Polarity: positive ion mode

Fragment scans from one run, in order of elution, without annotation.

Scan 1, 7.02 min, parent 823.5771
major (above 20% of base peak): 823.576. minor (below 5%): 133.086	819.500	819.551	819.632	820.548	820.614	821.547.

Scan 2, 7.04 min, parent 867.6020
major (above 20% of base peak): 867.603. minor (below 5%): 863.566	864.576	865.580.

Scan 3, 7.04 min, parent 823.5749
major (above 20% of base peak): 823.575. minor (below 5%): 133.084	819.540	819.623	820.546	820.625	821.545.

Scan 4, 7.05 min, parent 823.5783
major (above 20% of base peak): 823.576. minor (below 5%): 819.543	819.622	820.549	820.627	821.562.

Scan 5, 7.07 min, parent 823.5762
major (above 20% of base peak): 823.577. minor (below 5%): 309.274	819.547	819.623	820.543	820.622	821.556.

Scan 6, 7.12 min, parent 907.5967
major (above 20% of base peak): 907.596. minor (below 5%): 89.060	133.086	177.111	219.120	271.260	309.279	310.285	315.292	625.335	845.625	846.623	903.651	904.477	904.655	905.532	905.607.

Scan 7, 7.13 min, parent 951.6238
major (above 20% of base peak): 951.622. minor (below 5%): 89.059	133.085	145.087	151.102	309.278	310.279	315.291	669.362	670.377	889.648	947.659	948.637	948.678	949.582.

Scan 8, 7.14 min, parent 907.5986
major (above 20% of base peak): 907.598. minor (below 5%): 85.099	89.062	103.074	133.088	177.111	215.126	309.283	310.284	625.345	845.626	846.629	903.541	903.656	904.656	905.516	905.576.

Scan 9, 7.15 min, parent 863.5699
major (above 20% of base peak): 863.571. minor (below 5%): 85.097	89.059	133.085	177.110	184.072	301.278	309.273	310.291	581.320	801.597	802.587	859.613	860.048	860.568	860.616	861.489	861.558.

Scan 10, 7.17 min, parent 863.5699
major (above 20% of base peak): 863.570. minor (below 5%): 89.059	133.086	147.099	177.112	178.116	183.211	283.260	309.280	310.282	315.286	581.311	801.599	843.606	859.523	859.619	860.583	860.641	861.547.

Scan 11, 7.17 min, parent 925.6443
major (above 20% of base peak): 925.643. moderate (5-20%): 921.579. minor (below 5%): 89.058	309.279	310.289	339.195	863.580	864.570	921.696	922.574	922.689	923.590	923.666.

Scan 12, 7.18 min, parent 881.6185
major (above 20% of base peak): 881.617. moderate (5-20%): 309.278	877.548. minor (below 5%): 89.061	90.063	101.058	133.085	177.109	310.280	819.547	877.647	878.012	878.556	878.676	879.552.

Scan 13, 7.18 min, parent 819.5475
major (above 20% of base peak): 819.543. minor (below 5%): 85.100	87.044	89.061	117.092	131.104	133.086	169.119	177.110	184.073	223.150	259.166	265.165	283.265	307.267	309.275	310.285	311.292	371.239	521.338	537.271	538.289	609.296	757.555	815.502	815.552	815.598	816.483	816.586	817.493	817.540	817.595.

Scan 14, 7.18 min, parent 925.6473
major (above 20% of base peak): 925.644. minor (below 5%): 85.100	309.281	863.570	921.586	921.692	922.010	922.577	922.693	923.590.

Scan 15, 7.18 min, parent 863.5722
major (above 20% of base peak): 863.570. minor (below 5%): 85.100	89.061	113.132	133.084	143.101	147.104	183.210	184.074	215.079	215.130	227.235	257.247	271.263	272.264	309.279	310.284	311.287	315.282	321.242	329.307	360.316	581.318	582.319	845.600	859.526	859.651	860.025	860.488	860.572	860.628	861.555	861.602.

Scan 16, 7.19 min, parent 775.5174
major (above 20% of base peak): 775.518. minor (below 5%): 89.058	103.076	133.085	147.101	177.112	183.210	215.126	229.147	257.246	265.254	266.164	271.268	283.254	285.272	287.148	301.273	309.280	323.263	451.342	459.276	473.275	493.257	579.300	579.332	653.239	713.542	771.486	771.571	772.469	772.516	772.575	772.960	773.011	773.491	773.978.

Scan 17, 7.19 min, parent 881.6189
major (above 20% of base peak): 881.618. minor (below 5%): 89.060	177.111	283.259	309.279	310.279	623.477	819.539	820.554	877.550	877.662	878.058	878.549	878.656	879.556.

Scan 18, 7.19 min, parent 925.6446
major (above 20% of base peak): 925.644. minor (below 5%): 133.086	139.110	309.276	863.578	921.577	921.689	922.013	922.582	922.684	923.582.

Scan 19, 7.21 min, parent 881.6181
major (above 20% of base peak): 881.617. minor (below 5%): 89.058	309.277	310.280	877.543	877.662	878.481	878.551	878.650	879.554.

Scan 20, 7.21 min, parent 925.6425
major (above 20% of base peak): 925.643. minor (below 5%): 89.059	215.131	309.280	324.265	863.573	921.574	921.685	921.994	922.517	922.586	922.694	923.573	923.608.

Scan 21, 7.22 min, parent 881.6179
major (above 20% of base peak): 881.617. minor (below 5%): 133.086	215.129	309.281	877.492	877.557	877.663	878.553	878.661	879.482	879.568.

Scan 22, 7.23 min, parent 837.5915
major (above 20% of base peak): 837.591. minor (below 5%): 89.058	133.085	283.263	309.277	833.524	834.034	834.531	834.643	835.527	835.574	835.604.

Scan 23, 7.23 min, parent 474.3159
major (above 20% of base peak): 474.316. moderate (5-20%): 87.042	89.058	103.075	133.087	177.111	471.305	471.360. minor (below 5%): 85.098	85.115	97.100	99.043	99.118	102.067	121.088	124.082	125.130	129.086	131.077	147.106	161.066	191.127	201.090	235.153	268.226	271.263	281.198	286.210	313.282	315.239	383.227	386.226	455.349	457.382	472.315	472.366.

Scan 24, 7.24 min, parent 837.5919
major (above 20% of base peak): 837.592. minor (below 5%): 83.049	283.263	309.279	833.520	833.632	834.525	834.645	835.510	835.571.

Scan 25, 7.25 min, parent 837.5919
major (above 20% of base peak): 837.591. minor (below 5%): 89.059	184.077	283.263	309.280	833.492	833.532	833.617	834.478	834.523	835.566.

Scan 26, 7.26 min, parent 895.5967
major (above 20% of base peak): 895.599. minor (below 5%): 89.061	133.085	215.123	216.129	221.139	225.148	253.139	283.261	284.269	293.215	309.284	443.353	457.320	478.314	539.820	639.346	639.398	737.997	771.422	823.827	837.585	853.564	885.160	891.588	891.644	892.571	893.065	893.574	894.030	894.076.

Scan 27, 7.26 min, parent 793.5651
major (above 20% of base peak): 793.564. minor (below 5%): 89.060	133.085	215.127	283.264	309.278	735.519	789.508	789.619	789.999	790.505	790.604	791.543.

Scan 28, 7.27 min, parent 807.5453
major (above 20% of base peak): 807.545. minor (below 5%): 133.085	184.074	283.263	284.264	309.281	551.306	803.512	803.586	804.516	804.589	805.018	805.528.

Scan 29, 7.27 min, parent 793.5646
major (above 20% of base peak): 793.565. minor (below 5%): 283.261	309.281	789.442	789.504	790.001	790.443	790.518	791.491	791.544.

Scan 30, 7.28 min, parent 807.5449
major (above 20% of base peak): 807.544. minor (below 5%): 184.071	283.263	284.267	551.305	731.531	803.516	803.595	804.514	804.598	805.012	805.523	806.011.
